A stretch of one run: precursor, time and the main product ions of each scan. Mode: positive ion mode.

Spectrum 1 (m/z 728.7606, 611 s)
391.2820 → 100
392.2844 → 22
393.2838 → 4
711.5713 → 4
252.8764 → 3
279.1562 → 3
361.2328 → 3
712.5768 → 3
360.3295 → 2
184.8870 → 2
535.2847 → 2
133.0878 → 2
167.1811 → 2

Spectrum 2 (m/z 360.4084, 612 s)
226.9504 → 100
343.2022 → 32
158.9620 → 29
227.9674 → 25
281.2453 → 21
90.9742 → 21
237.1611 → 20
174.9915 → 19
238.1426 → 19
305.1509 → 19
358.2313 → 15

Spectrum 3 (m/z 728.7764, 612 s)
391.2808 → 100
392.2836 → 22
280.1632 → 5
279.1566 → 4
360.3221 → 4
393.2865 → 4
253.1979 → 2
726.4617 → 2
657.3586 → 2
261.1268 → 2
413.2729 → 2
410.2931 → 2
655.9321 → 2

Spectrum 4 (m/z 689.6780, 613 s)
669.5470 → 100
232.9879 → 94
687.4771 → 90
226.9581 → 86
688.1742 → 76
283.8576 → 73
318.1825 → 72
684.4471 → 72
295.1648 → 71
686.4261 → 71
687.3332 → 69
350.1748 → 67
469.9266 → 65
319.2268 → 64
520.3881 → 60
268.8453 → 59
355.2044 → 59
430.9186 → 58

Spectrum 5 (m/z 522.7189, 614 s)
520.5812 → 100
270.3156 → 96
187.0597 → 76
451.8023 → 65
245.1141 → 64
459.9036 → 63
181.9313 → 61
283.2612 → 60
519.2358 → 60
488.3391 → 58
504.3189 → 58
520.4969 → 58
457.2959 → 56
215.0196 → 54
520.3018 → 54
343.3646 → 53
271.3167 → 49
365.0974 → 49

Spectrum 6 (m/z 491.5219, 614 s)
489.2440 → 100
489.3562 → 61
208.9905 → 53
425.1483 → 53
289.1858 → 46
488.3245 → 46
448.2946 → 45
155.0207 → 44
195.0527 → 44
407.1477 → 42
451.3795 → 42
230.9303 → 41
245.1047 → 41
302.8752 → 41
336.9171 → 41
288.9247 → 39
443.3121 → 39
489.8230 → 38

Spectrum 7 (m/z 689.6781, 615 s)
226.9495 → 100
686.5776 → 67
200.9517 → 60
687.4739 → 59
257.1583 → 52
687.4100 → 52
345.0108 → 47
418.9390 → 45
215.0775 → 43
353.0362 → 40
621.8316 → 38
687.3717 → 38
147.0640 → 37
496.3076 → 37
90.9714 → 35
158.9596 → 35
210.0964 → 35
417.8808 → 35

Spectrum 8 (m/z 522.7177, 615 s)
520.5919 → 100
184.8886 → 83
270.3146 → 78
388.8438 → 66
197.0893 → 64
516.4147 → 61
200.1093 → 57
219.1822 → 57
270.2858 → 56
375.1723 → 56
454.3220 → 52
201.0815 → 49
271.3205 → 49
320.8605 → 48
464.5268 → 48
485.2964 → 48
453.8556 → 46
271.2812 → 45

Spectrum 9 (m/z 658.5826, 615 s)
292.1575 → 100
488.3040 → 83
486.2766 → 70
247.1392 → 64
274.1404 → 59
598.4051 → 58
539.3950 → 56
620.2598 → 48
228.1399 → 48
314.1357 → 46
320.8569 → 45
385.1776 → 44
546.2932 → 40
240.0841 → 40
352.9091 → 40
599.3973 → 40
195.1027 → 39
219.1316 → 37

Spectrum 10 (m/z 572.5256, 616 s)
569.3215 → 100
570.3224 → 96
400.2481 → 70
348.1431 → 63
288.1254 → 61
226.9521 → 47
248.1305 → 42
317.1647 → 41
166.0565 → 39
121.0655 → 36
185.1364 → 35
570.4831 → 34
220.1644 → 31
220.1361 → 31
230.1116 → 31
266.9630 → 29
349.1443 → 29
265.9691 → 28

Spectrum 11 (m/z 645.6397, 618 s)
643.4352 → 100
643.3696 → 95
226.9465 → 74
643.7041 → 72
362.9148 → 67
94.0739 → 66
642.4521 → 66
643.4487 → 62
640.4169 → 58
641.4476 → 58
641.5395 → 57
174.9414 → 54
430.9149 → 51
500.6529 → 51
158.9649 → 49
189.1239 → 49
612.8495 → 49
217.1208 → 48

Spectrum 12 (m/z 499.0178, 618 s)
226.9537 → 100
362.9273 → 37
158.9635 → 30
497.2599 → 15
497.3924 → 13
430.9427 → 11
184.8902 → 11
216.9171 → 10
273.1408 → 10
454.1020 → 10
246.0684 → 10
496.5166 → 10
314.8622 → 9
454.3480 → 9
496.5751 → 9
414.2529 → 9
466.8253 → 9
229.1348 → 9

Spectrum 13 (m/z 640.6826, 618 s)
226.9503 → 100
623.5045 → 91
572.3940 → 89
573.3791 → 82
638.4072 → 73
512.3704 → 70
638.3035 → 63
637.2888 → 55
462.2698 → 50
553.3060 → 49
177.1125 → 45
570.3501 → 45
335.2015 → 44
292.1406 → 43
133.0871 → 42
298.9028 → 40
273.1626 → 39
369.1578 → 39

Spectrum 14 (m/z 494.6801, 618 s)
427.2760 → 100
226.9526 → 74
491.3030 → 74
220.9505 → 49
493.1768 → 48
270.2960 → 46
288.9221 → 40
436.4891 → 40
242.2783 → 39
463.2768 → 39
357.1911 → 38
308.7978 → 37
453.3162 → 37
492.4592 → 36
361.7899 → 35
362.9248 → 35
365.8965 → 34
420.2722 → 34

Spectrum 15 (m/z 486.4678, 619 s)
374.2235 → 100
262.1008 → 71
262.1245 → 53
442.3297 → 53
165.0911 → 52
375.2186 → 52
287.1353 → 50
383.7731 → 50
352.9240 → 49
141.0485 → 48
484.3087 → 48
179.1054 → 46
208.0508 → 45
359.1375 → 45
351.1508 → 42
484.3699 → 42
226.9508 → 41
265.9688 → 39

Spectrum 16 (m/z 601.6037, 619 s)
226.9475 → 100
417.2383 → 67
136.1203 → 62
599.3576 → 61
129.9879 → 55
365.1618 → 55
454.3220 → 55
488.7566 → 55
347.2392 → 52
124.8937 → 51
309.1122 → 51
470.0719 → 51
496.8397 → 50
524.8317 → 50
362.9301 → 49
396.1061 → 48
441.3241 → 46
598.7399 → 46

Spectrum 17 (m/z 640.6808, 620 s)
557.2344 → 100
477.3064 → 80
572.3843 → 77
506.0001 → 74
569.3567 → 62
226.9531 → 60
199.1228 → 59
368.0648 → 58
505.2574 → 57
254.2914 → 55
610.4130 → 55
243.1305 → 53
478.3365 → 53
626.0263 → 53
401.2550 → 52
153.0721 → 51
504.9667 → 51
248.1216 → 50

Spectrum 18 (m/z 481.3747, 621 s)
222.1081 → 100
265.2201 → 32
282.3111 → 32
224.1176 → 30
435.2803 → 28
478.3483 → 28
176.1106 → 25
179.0630 → 25
222.1393 → 24
441.3010 → 24
479.4456 → 24
352.2370 → 23
407.2122 → 23
442.3786 → 23
445.8085 → 23
478.2935 → 23
149.0932 → 23
240.1275 → 23

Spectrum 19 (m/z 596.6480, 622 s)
579.4765 → 100
362.9205 → 78
525.2773 → 78
579.5165 → 68
430.9185 → 67
563.3107 → 63
219.0735 → 61
552.3096 → 61
594.3546 → 61
253.2932 → 60
226.9505 → 58
271.1046 → 58
408.9285 → 58
525.3216 → 57
593.4454 → 57
356.1314 → 56
385.3600 → 56
445.2878 → 56

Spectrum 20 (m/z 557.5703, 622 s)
555.3876 → 100
226.9474 → 89
554.8688 → 81
243.1866 → 59
371.2252 → 58
557.5634 → 52
425.2676 → 50
491.2545 → 43
516.5057 → 43
487.3593 → 41
183.2138 → 40
513.3406 → 38
554.3605 → 38
555.2858 → 36
469.2101 → 35
299.9151 → 34
554.2379 → 34
318.2182 → 33

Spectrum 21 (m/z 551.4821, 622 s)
486.3597 → 100
481.2593 → 67
283.1743 → 60
487.3769 → 59
226.9559 → 53
549.3582 → 51
158.9673 → 48
184.8820 → 47
336.2639 → 47
362.3237 → 44
452.9834 → 44
496.2595 → 44
518.3025 → 43
548.3141 → 43
226.1567 → 42
509.3587 → 41
192.9052 → 40
394.6862 → 40

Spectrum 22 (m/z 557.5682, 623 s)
555.3744 → 100
284.1895 → 49
157.1037 → 45
239.1478 → 45
226.9471 → 44
352.8008 → 44
491.3158 → 42
290.2423 → 41
371.2337 → 41
192.9381 → 37
554.8813 → 37
555.2825 → 37
554.3731 → 36
435.2259 → 35
136.9596 → 34
555.3394 → 34
234.0064 → 33
284.3136 → 33

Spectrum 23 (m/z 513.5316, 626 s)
510.3499 → 100
226.9554 → 91
474.4637 → 83
510.5953 → 79
511.3590 → 64
270.9767 → 53
306.8930 → 53
242.9197 → 51
243.9405 → 43
267.9945 → 43
496.1351 → 42
489.8242 → 41
185.1390 → 41
255.0664 → 41
496.4045 → 40
193.9982 → 39
474.5217 → 39
510.8415 → 39

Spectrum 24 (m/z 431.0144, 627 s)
226.9519 → 100
429.3722 → 73
429.3218 → 27
428.2849 → 27
158.9634 → 22
159.1167 → 20
227.9591 → 19
415.2504 → 19
362.9240 → 15
111.1179 → 13
175.1125 → 13
107.0849 → 12
163.1539 → 12
149.1297 → 11
227.1750 → 11
228.9585 → 11
245.0579 → 11
217.1573 → 11

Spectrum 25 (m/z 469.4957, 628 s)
172.1169 → 100
427.2761 → 89
226.9551 → 55
286.0486 → 52
466.8309 → 48
163.1437 → 47
241.1953 → 45
267.9716 → 45
336.0483 → 45
373.2210 → 43
382.4296 → 41
158.9622 → 40
289.0909 → 38
217.1016 → 36
284.8238 → 36
329.1682 → 36
350.2454 → 35
127.0354 → 34

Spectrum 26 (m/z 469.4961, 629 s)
467.3265 → 100
467.8263 → 75
265.9637 → 65
427.2863 → 63
215.8453 → 43
172.1070 → 42
201.9596 → 42
266.9591 → 42
453.1346 → 42
428.2938 → 41
429.1899 → 41
425.3239 → 40
173.1166 → 39
336.9164 → 38
467.5251 → 38
283.1869 → 37
467.2396 → 37
132.9835 → 36

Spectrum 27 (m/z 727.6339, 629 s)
184.9059 → 100
430.9147 → 91
158.9630 → 77
596.8611 → 76
226.9485 → 74
399.2481 → 73
538.2903 → 73
252.8779 → 69
320.8671 → 67
725.4435 → 67
256.9601 → 66
594.8406 → 63
561.3510 → 61
421.2833 → 60
521.9086 → 60
716.2642 → 60
320.0194 → 59
340.9274 → 59

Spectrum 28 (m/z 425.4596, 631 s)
423.2121 → 100
157.0999 → 88
257.0878 → 81
357.1451 → 76
151.1211 → 74
159.1150 → 74
290.9949 → 71
401.3024 → 71
107.0529 → 69
147.1241 → 68
201.1236 → 68
332.2942 → 68
290.9101 → 66
423.3443 → 63
137.1323 → 62
143.0903 → 62
163.1053 → 62
117.0725 → 60

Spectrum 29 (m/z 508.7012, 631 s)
327.2213 → 100
421.2210 → 80
103.0376 → 75
453.7891 → 70
127.0509 → 64
198.9005 → 55
415.2366 → 55
505.3434 → 55
211.2369 → 54
231.0569 → 54
452.3663 → 54
468.0675 → 54
506.8816 → 53
129.9833 → 52
443.2979 → 52
465.3293 → 52
336.9421 → 51
460.2314 → 51

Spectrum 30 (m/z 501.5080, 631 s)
226.9519 → 100
184.8848 → 33
437.2238 → 30
362.9244 → 28
320.8582 → 26
294.9346 → 25
499.7973 → 21
158.9604 → 20
250.1201 → 20
464.2912 → 20
127.0285 → 20
299.0638 → 20
437.0744 → 19
366.1506 → 18
265.9721 → 18
291.2394 → 17
430.9102 → 17
457.2738 → 17

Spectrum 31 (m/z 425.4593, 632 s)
207.2018 → 100
401.8844 → 95
163.1459 → 87
243.2108 → 84
205.1105 → 83
199.1531 → 81
286.2118 → 77
227.1776 → 73
296.9135 → 73
338.1044 → 73
356.1342 → 70
358.9371 → 70
385.2278 → 67
366.1581 → 64
147.0854 → 63
201.1348 → 63
259.0695 → 63
287.0742 → 61

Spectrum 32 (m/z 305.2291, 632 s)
303.1006 → 100
303.1361 → 56
171.0988 → 53
185.1116 → 51
303.2903 → 42
124.1674 → 38
303.2487 → 37
141.9772 → 35

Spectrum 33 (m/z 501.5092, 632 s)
226.9513 → 100
158.9637 → 25
362.9346 → 15
388.8512 → 14
227.9549 → 13
229.9964 → 10
332.1127 → 10
227.0367 → 10
300.9710 → 9
499.4635 → 9
184.8864 → 9
363.9265 → 9
298.0323 → 9
301.2112 → 8
232.9798 → 8
276.1370 → 8
294.9625 → 8
453.4697 → 8

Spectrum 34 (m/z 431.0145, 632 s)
226.9508 → 100
429.3713 → 98
429.3183 → 32
158.9626 → 31
175.1068 → 21
227.9570 → 20
311.2905 → 15
415.2567 → 14
227.0906 → 14
179.1850 → 12
187.1477 → 12
227.0307 → 11
147.1216 → 11
183.1217 → 11
189.1645 → 11
395.3851 → 11
131.1587 → 11
428.2829 → 11

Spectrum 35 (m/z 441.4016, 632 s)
439.2753 → 100
233.1818 → 81
438.2431 → 73
425.3854 → 62
394.9738 → 56
124.1209 → 54
280.8546 → 54
255.9946 → 51
297.1948 → 51
337.1538 → 49
372.1601 → 49
311.2914 → 48
316.1832 → 48
281.2649 → 46
261.1200 → 44
400.3621 → 44
325.3198 → 42
401.3500 → 42

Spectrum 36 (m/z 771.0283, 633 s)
226.9520 → 100
430.9114 → 72
566.8821 → 65
158.9633 → 62
634.8680 → 54
362.9297 → 52
498.9045 → 32
702.8596 → 32
317.9228 → 28
339.1295 → 27
768.5792 → 25
619.2532 → 24
737.4476 → 24
226.8808 → 24
301.1353 → 23
768.5314 → 23
499.9194 → 23
422.8776 → 22

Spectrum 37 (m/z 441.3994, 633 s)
439.2429 → 100
330.1394 → 74
439.2869 → 71
397.3540 → 65
158.9644 → 64
295.1886 → 62
275.1155 → 58
439.5160 → 56
438.2426 → 55
316.0559 → 53
246.1052 → 52
421.2099 → 52
139.1125 → 51
245.0668 → 51
402.2834 → 51
439.3318 → 51
374.9367 → 48
322.3159 → 45

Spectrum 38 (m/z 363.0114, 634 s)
226.9498 → 100
158.9648 → 44
361.1537 → 12
361.2383 → 8
243.1800 → 7
129.9879 → 7
323.8039 → 7
160.0401 → 6
360.1750 → 6
159.9721 → 6
133.1466 → 6
305.1647 → 6
227.9600 → 6
248.9008 → 6
294.0477 → 5
361.1045 → 4

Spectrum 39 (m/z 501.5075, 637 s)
226.9517 → 100
158.9649 → 42
362.9259 → 20
227.9547 → 16
437.2350 → 15
249.1114 → 14
320.8692 → 13
499.3706 → 13
499.2894 → 11
184.8900 → 10
363.9272 → 10
347.1318 → 10
333.1185 → 10
473.2438 → 9
498.0114 → 9
228.2229 → 9
226.9921 → 9
290.1508 → 8

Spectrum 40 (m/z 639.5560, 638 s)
637.4230 → 100
226.9515 → 71
283.1975 → 59
459.2935 → 56
567.9050 → 56
569.9221 → 56
170.0934 → 52
362.9230 → 51
552.6412 → 51
314.9149 → 50
603.8974 → 48
283.2574 → 46
604.9296 → 46
140.1496 → 44
637.9112 → 44
158.9619 → 43
242.8483 → 43
257.1328 → 43

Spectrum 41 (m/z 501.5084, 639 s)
226.9512 → 100
158.9655 → 15
227.9502 → 12
294.9420 → 10
362.9241 → 9
364.9337 → 7
184.8900 → 6
289.1391 → 6
320.8596 → 6
305.1649 → 5
288.3302 → 5
333.1091 → 5
475.0244 → 5
366.3415 → 5
252.8746 → 5
90.9752 → 4
388.8512 → 4
325.3276 → 4

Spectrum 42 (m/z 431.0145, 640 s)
226.9502 → 100
429.3154 → 20
90.9760 → 17
415.2510 → 16
158.9596 → 15
429.2383 → 13
369.1950 → 11
265.1643 → 9
428.2486 → 9
429.3960 → 9
228.9525 → 8
294.9367 → 8
320.8657 → 8
227.9539 → 8
303.0858 → 8
371.2433 → 8
428.7407 → 8
429.4290 → 8

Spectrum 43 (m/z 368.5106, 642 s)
127.0419 → 100
301.9613 → 96
164.1056 → 94
227.1268 → 93
366.3938 → 87
252.8747 → 83
348.3596 → 72
301.1700 → 68
352.2437 → 68
324.3446 → 65
366.2600 → 59

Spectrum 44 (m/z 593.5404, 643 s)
173.0796 → 100
591.3828 → 59
456.8236 → 42
53.9811 → 33
561.8094 → 30
176.1407 → 30
184.8908 → 30
525.2956 → 30
325.0578 → 28
419.1591 → 26
458.9141 → 26
590.4334 → 26
479.2517 → 25
225.1672 → 24
590.2260 → 24
292.2390 → 24
313.0217 → 24
320.8755 → 23

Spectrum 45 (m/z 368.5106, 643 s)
301.2222 → 100
329.2404 → 57
298.2390 → 56
366.2388 → 54
270.8980 → 53
328.1871 → 53
313.0956 → 50
189.2333 → 49

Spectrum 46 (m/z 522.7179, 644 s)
520.4051 → 100
520.6012 → 73
521.1763 → 40
191.1101 → 39
519.4467 → 39
482.4254 → 38
219.1057 → 36
255.2951 → 32
209.1198 → 31
274.7827 → 30
442.3013 → 30
490.2975 → 30
326.8727 → 28
520.3413 → 28
266.0046 → 28
327.1965 → 28
519.8161 → 28
514.6935 → 27

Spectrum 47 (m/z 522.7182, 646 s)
250.1450 → 100
191.1019 → 60
184.8892 → 50
520.3911 → 45
441.3021 → 40
520.5865 → 40
455.2262 → 40
108.0803 → 38
504.3011 → 37
235.2073 → 36
388.8398 → 35
520.3065 → 35
423.3165 → 34
519.2993 → 34
387.1055 → 33
456.8702 → 33
513.4216 → 33
456.3306 → 31

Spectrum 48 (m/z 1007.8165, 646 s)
939.5944 → 100
940.5967 → 74
941.5958 → 22
226.9537 → 16
498.8935 → 9
134.9991 → 6
969.8848 → 6
942.6057 → 5
937.4241 → 5
939.7831 → 5
243.9378 → 5
396.8830 → 5
944.6204 → 5
362.9207 → 5
562.0833 → 5
294.9359 → 4
317.0974 → 4
1005.6828 → 4

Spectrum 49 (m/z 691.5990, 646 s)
251.0904 → 100
205.0874 → 84
269.1031 → 47
631.4135 → 47
689.4836 → 45
233.0795 → 40
271.0830 → 40
571.4022 → 39
688.4800 → 39
187.0799 → 33
632.4169 → 31
216.9275 → 29
223.0940 → 28
252.0924 → 28
579.3163 → 25
188.0800 → 24
135.0407 → 23
226.9523 → 23

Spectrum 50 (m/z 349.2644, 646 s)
347.1686 → 100
347.2379 → 84
347.1412 → 59
214.9639 → 52
103.9751 → 49
149.0178 → 49
197.9732 → 43
226.9593 → 40
277.1296 → 38

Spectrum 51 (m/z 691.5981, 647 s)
251.0924 → 100
631.4114 → 77
226.9464 → 67
271.0796 → 64
205.0855 → 59
688.4719 → 53
311.2961 → 50
689.4934 → 49
326.1665 → 44
579.3193 → 40
269.1067 → 37
223.0974 → 34
216.9261 → 32
141.0553 → 28
158.9670 → 27
174.9409 → 27
308.1434 → 26
420.8819 → 26

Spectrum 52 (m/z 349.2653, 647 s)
347.1655 → 100
212.0878 → 31
185.0168 → 29
133.0844 → 28
347.3276 → 26
347.1411 → 26
307.1801 → 25
322.1907 → 25
332.3411 → 21
347.2107 → 21

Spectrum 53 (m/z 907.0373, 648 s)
226.9502 → 100
362.9220 → 23
634.8709 → 22
498.9033 → 21
702.8600 → 20
265.9585 → 14
903.5725 → 14
566.8950 → 13
904.5739 → 13
430.9131 → 11
446.8918 → 10
357.1186 → 10
425.2540 → 10
472.8923 → 9
493.2617 → 9
432.3614 → 9
135.0011 → 8
469.9305 → 8

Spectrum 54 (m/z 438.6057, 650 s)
315.1616 → 100
186.2178 → 65
314.7379 → 57
171.0661 → 51
232.9795 → 50
351.9487 → 50
243.9624 → 48
300.9731 → 48
436.2428 → 46
167.0370 → 45
372.2562 → 44
415.2527 → 39
287.3137 → 38
391.2104 → 38
255.7623 → 38
372.1575 → 37
399.2681 → 36
227.1357 → 35

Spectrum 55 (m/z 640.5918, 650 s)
283.2595 → 100
284.2606 → 70
255.2312 → 62
300.9625 → 61
637.4068 → 56
256.9633 → 53
214.1619 → 47
605.3348 → 44
364.9218 → 43
200.1062 → 42
117.0962 → 41
573.1177 → 41
608.3689 → 41
560.4181 → 40
639.0565 → 40
568.7247 → 39
638.6693 → 38
282.3171 → 36

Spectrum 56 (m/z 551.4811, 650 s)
549.4175 → 100
130.1632 → 69
131.1633 → 66
136.1069 → 66
511.3172 → 65
111.0378 → 62
283.1267 → 62
482.2786 → 62
549.8279 → 62
497.4069 → 61
543.8722 → 61
251.1627 → 58
231.0901 → 55
281.9327 → 55
378.8188 → 55
483.2567 → 54
491.2754 → 54
200.9486 → 53

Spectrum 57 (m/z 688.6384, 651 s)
251.0925 → 100
233.0832 → 74
269.1025 → 58
686.4615 → 50
205.0858 → 47
631.4225 → 38
686.4137 → 29
519.2888 → 28
271.0787 → 28
226.9547 → 25
459.2735 → 25
685.4423 → 24
187.0750 → 23
632.4427 → 21
407.1653 → 21
556.9050 → 21
216.0705 → 19
270.9794 → 19

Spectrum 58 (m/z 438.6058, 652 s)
214.2523 → 100
435.3167 → 63
397.0250 → 53
301.0043 → 51
301.9682 → 51
436.1390 → 51
303.9769 → 47
437.0953 → 46
228.2737 → 44
394.0176 → 44
398.2788 → 42
436.2116 → 41
281.1182 → 40
116.0736 → 39
243.2947 → 39
262.1017 → 39
343.3309 → 39
301.0664 → 38

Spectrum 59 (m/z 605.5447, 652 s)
265.9589 → 100
493.2802 → 98
150.1272 → 83
225.0725 → 83
226.9498 → 80
158.9657 → 77
603.3656 → 76
179.0700 → 74
207.0660 → 74
602.4688 → 74
494.2857 → 65
201.0502 → 56
306.2952 → 56
447.9190 → 55
189.1372 → 53
121.0631 → 48
163.0672 → 48
362.9254 → 48

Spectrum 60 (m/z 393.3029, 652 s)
226.9631 → 100
391.2753 → 61
237.1271 → 43
315.1794 → 40
391.1955 → 38
325.0437 → 37
289.0939 → 34
158.9639 → 33
213.0133 → 33
393.3039 → 33

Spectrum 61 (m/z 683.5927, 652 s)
226.9489 → 100
325.1729 → 98
680.9448 → 83
233.0840 → 77
413.0096 → 73
129.9901 → 72
133.0661 → 62
161.0964 → 62
199.1757 → 62
628.4842 → 61
271.0712 → 59
404.2134 → 57
446.8669 → 57
450.8167 → 57
615.3431 → 57
680.4592 → 57
244.1365 → 56
646.4164 → 56

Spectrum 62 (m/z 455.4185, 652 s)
320.8553 → 100
413.2887 → 86
181.1187 → 80
453.8000 → 77
290.1267 → 75
135.1168 → 70
172.9806 → 70
412.1972 → 70
330.1974 → 67
388.8802 → 66
411.3530 → 64
261.1844 → 61
407.3157 → 59
453.4956 → 58
184.9195 → 56
436.3801 → 56
252.8812 → 55
453.2849 → 55

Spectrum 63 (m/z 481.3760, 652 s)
441.2980 → 100
442.3021 → 63
443.3137 → 17
137.1202 → 8
133.0868 → 8
481.3716 → 8
476.0913 → 8
459.3355 → 7
158.9594 → 6
276.2256 → 6
479.2598 → 6
167.0294 → 6
342.8701 → 6
411.7449 → 6
287.1519 → 5
107.9687 → 5
479.3139 → 5
325.0581 → 5

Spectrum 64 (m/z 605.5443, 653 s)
493.2738 → 100
265.9631 → 85
129.9857 → 81
336.9178 → 80
179.0705 → 76
336.9446 → 71
225.0766 → 63
489.3255 → 60
158.9613 → 59
603.4150 → 57
381.1583 → 44
382.1582 → 42
469.9236 → 42
90.9752 → 41
404.9161 → 41
437.2456 → 41
469.9598 → 41
603.9267 → 40

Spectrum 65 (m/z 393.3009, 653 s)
156.9541 → 100
111.1137 → 81
391.7110 → 73
270.1027 → 72
391.1992 → 69
391.2368 → 66
326.8727 → 62
158.9598 → 56
226.9471 → 56
256.9574 → 56
351.3448 → 56
120.9845 → 55
328.2231 → 55

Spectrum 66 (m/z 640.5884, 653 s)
640.5890 → 100
638.4708 → 83
283.2625 → 81
637.4409 → 71
226.9551 → 56
441.2916 → 53
572.3234 → 51
604.3913 → 50
148.0744 → 48
435.8986 → 48
297.2742 → 46
637.9483 → 43
637.3508 → 42
234.8899 → 40
638.9849 → 40
486.9153 → 38
504.9490 → 38
570.3408 → 37

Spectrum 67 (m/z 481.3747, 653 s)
441.3003 → 100
442.3023 → 25
167.0347 → 10
443.2983 → 9
446.7959 → 8
437.2415 → 8
121.9603 → 6
441.3827 → 6
474.7817 → 6
393.2168 → 6
184.8846 → 6
479.1750 → 6
134.9990 → 6
437.3913 → 6
275.1688 → 5
459.3276 → 5
415.0831 → 5
444.0202 → 5

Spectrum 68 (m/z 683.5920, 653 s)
158.9596 → 100
226.9477 → 62
626.8831 → 57
362.1984 → 54
681.3917 → 51
681.4698 → 51
215.9860 → 50
287.6853 → 50
598.3355 → 48
332.0734 → 46
597.3095 → 46
284.1861 → 45
677.4530 → 45
269.1193 → 44
362.9365 → 44
515.7774 → 43
134.1058 → 42
284.8540 → 42

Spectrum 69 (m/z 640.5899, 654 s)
569.3099 → 100
226.9479 → 81
283.2665 → 68
640.5899 → 60
637.3647 → 58
577.7863 → 57
264.1385 → 47
472.1014 → 46
637.4284 → 45
363.9308 → 44
225.1103 → 43
610.9045 → 43
439.3365 → 42
158.9612 → 41
279.2001 → 41
617.4233 → 41
350.2303 → 41
401.9323 → 40

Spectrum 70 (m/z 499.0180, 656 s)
226.9509 → 100
158.9622 → 39
455.3148 → 27
456.3125 → 26
362.9252 → 15
497.3249 → 13
457.3360 → 13
496.3309 → 13
294.9384 → 11
497.2503 → 11
182.8986 → 10
495.5741 → 9
114.0950 → 9
458.9459 → 8
353.2643 → 8
334.1179 → 8
497.3804 → 8
175.0167 → 8

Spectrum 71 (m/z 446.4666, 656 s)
242.9276 → 100
444.3053 → 98
443.2878 → 72
226.9531 → 67
158.9675 → 58
163.9095 → 53
311.1235 → 52
351.1992 → 51
227.9524 → 49
321.1243 → 49
381.2875 → 49
389.1671 → 49
444.4578 → 49
273.1721 → 48
245.0610 → 46
371.2439 → 46
90.9429 → 45
429.3473 → 45

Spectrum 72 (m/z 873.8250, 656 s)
441.2990 → 100
455.3124 → 83
226.9501 → 81
456.3195 → 31
439.4941 → 27
438.5005 → 25
457.3184 → 24
265.9648 → 23
443.3060 → 19
158.9633 → 18
442.2977 → 18
430.9136 → 18
605.9109 → 15
362.9280 → 14
592.8342 → 12
446.3586 → 12
419.1834 → 11
447.3620 → 11

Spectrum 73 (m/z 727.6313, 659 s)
685.4365 → 100
524.8481 → 52
257.0784 → 43
525.8623 → 40
495.2619 → 39
297.2397 → 39
153.0918 → 38
659.4733 → 38
227.1389 → 37
238.9200 → 37
277.9149 → 34
335.0312 → 34
458.9521 → 33
226.9539 → 32
265.9623 → 32
421.2634 → 31
273.9257 → 30
710.7642 → 30

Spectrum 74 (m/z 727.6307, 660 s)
226.9528 → 100
685.4262 → 58
686.4369 → 46
242.1290 → 38
641.3975 → 36
460.9188 → 35
664.3254 → 35
217.2009 → 34
280.0915 → 32
307.1767 → 32
488.2765 → 32
320.8662 → 30
473.4075 → 30
463.2798 → 29
478.3035 → 29
695.5155 → 29
243.9307 → 28
407.8457 → 28

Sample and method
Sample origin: Cyanobacteria
Acquired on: maXis
Preparation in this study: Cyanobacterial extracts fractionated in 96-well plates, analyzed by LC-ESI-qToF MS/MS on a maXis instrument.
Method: LC-ESI-qToF MS/MS, maXis
Data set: Cyanobacteria
MassIVE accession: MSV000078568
